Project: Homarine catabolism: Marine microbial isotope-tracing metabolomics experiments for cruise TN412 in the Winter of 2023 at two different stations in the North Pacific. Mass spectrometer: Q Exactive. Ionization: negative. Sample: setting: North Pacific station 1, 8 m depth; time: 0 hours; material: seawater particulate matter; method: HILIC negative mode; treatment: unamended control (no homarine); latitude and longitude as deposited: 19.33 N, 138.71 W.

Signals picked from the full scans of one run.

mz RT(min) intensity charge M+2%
86.024 15.65 5.8e4 - -
199.170 15.65 5.1e4 - -
284.268 15.65 4.9e4 - -
316.853 15.67 5.6e4 - -
232.883 15.67 5.5e4 - -
434.826 15.68 1.1e5 - -
456.808 15.68 1.1e5 - -
123.901 15.68 6.9e4 - -
338.835 15.68 6.1e4 - -
283.638 15.68 5.5e4 - -
232.874 15.70 8.5e4 - -
450.791 15.70 6.1e4 - -
173.009 15.70 5.6e4 - -
141.001 15.72 1.2e5 - -
129.091 15.72 1.1e5 - -
492.880 15.72 8.2e4 - -
528.951 15.72 4.4e4 - -
143.070 15.73 4.4e4 - -
172.970 15.73 4.3e4 - -
87.019 15.75 3.1e4 - -
458.785 15.76 4.0e4 - -
184.976 15.78 4.3e4 - -
132.056 15.79 6.0e4 - -
61.004 15.81 7.7e4 - -
111.008 15.81 3.6e4 - -
409.001 15.83 4.0e4 - -
61.027 15.84 9.0e4 - -
61.005 15.84 6.4e4 - -
61.017 15.86 1.4e5 - -
612.829 15.86 4.1e4 - -
114.935 15.86 3.0e4 - -
283.630 15.87 4.6e4 - -
358.841 15.89 8.0e4 - -
258.878 15.89 5.6e4 - -
478.789 15.90 5.5e4 - -
149.008 15.93 3.3e4 - -
120.937 15.97 3.7e4 - -
190.998 15.97 3.6e4 - -
360.817 15.98 3.4e4 - -
165.019 16.00 1.4e5 - -
